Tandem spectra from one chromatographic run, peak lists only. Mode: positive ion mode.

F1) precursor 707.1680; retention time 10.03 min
184.8939[4]
223.0671[10]
299.0640[11]
301.0607[9]
355.0720[10]
356.0728[9]
357.0686[12]
358.0689[8]
359.0345[5]
360.0306[6]
373.1192[5]
707.1681[100]

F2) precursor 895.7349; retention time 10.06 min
146.9829[3]
184.0745[100]
185.0751[3]
321.2403[7]
337.2783[2]
575.5061[2]
597.4949[4]
599.5010[2]
601.5153[2]
615.5038[3]
618.5156[3]
639.4896[4]
711.6360[2]
835.6114[2]
895.7337[73]

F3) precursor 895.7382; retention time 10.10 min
184.0740[100]
185.0748[5]
207.9964[4]
321.2390[6]
337.2745[3]
575.5013[2]
576.5178[3]
597.5020[4]
599.4982[2]
601.5125[3]
615.4951[4]
639.4976[4]
640.5103[3]
835.6030[3]
893.6069[2]
895.7358[91]

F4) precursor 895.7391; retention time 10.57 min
146.9848[2]
184.0741[21]
190.9008[5]
191.9028[2]
321.2414[6]
337.2683[2]
575.5021[3]
576.5023[3]
597.4861[2]
599.4943[2]
601.5114[2]
615.5059[3]
616.5021[2]
639.4884[6]
640.4965[2]
893.6190[3]
895.7350[100]

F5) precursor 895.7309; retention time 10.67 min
184.0742[13]
190.9007[4]
321.2433[9]
575.5120[2]
576.5062[2]
597.4893[2]
599.5037[2]
615.4978[3]
617.5099[4]
618.5242[3]
639.4969[5]
640.4984[2]
893.6337[2]
893.7157[3]
895.7336[100]

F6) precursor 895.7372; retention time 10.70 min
184.0754[10]
185.0775[2]
190.9071[2]
321.2408[7]
322.2433[2]
337.2756[5]
597.4820[3]
615.5079[3]
618.5151[3]
639.5035[3]
640.4989[3]
893.7195[2]
895.7366[100]

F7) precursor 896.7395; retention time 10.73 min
184.0739[10]
321.2382[9]
597.4980[4]
598.4708[3]
599.4994[3]
615.4927[8]
639.4963[13]
640.5032[6]
896.7419[100]

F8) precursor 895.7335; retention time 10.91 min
184.0715[3]
321.2290[5]
337.2714[3]
339.2776[3]
615.4947[3]
639.4918[7]
895.7340[100]

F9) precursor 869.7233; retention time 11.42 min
184.0729[4]
319.2226[8]
613.4731[5]
869.7229[100]

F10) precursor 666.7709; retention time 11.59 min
475.2825[5]
666.7715[100]

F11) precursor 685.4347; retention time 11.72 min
685.4362[100]

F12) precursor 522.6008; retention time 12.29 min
270.3156[4]
382.3347[3]
522.5978[100]

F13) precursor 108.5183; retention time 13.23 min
57.9386[45]
72.9373[23]
87.0066[22]
88.0049[31]
90.9492[58]
92.9511[15]
96.0119[26]
97.0088[36]
99.9484[100]
101.9506[62]
102.9548[39]
106.0145[27]

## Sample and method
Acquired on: maXis
Method: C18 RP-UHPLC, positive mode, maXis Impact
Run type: blank
Project: GFOP - Food - Plate20 fruit/veg
Repository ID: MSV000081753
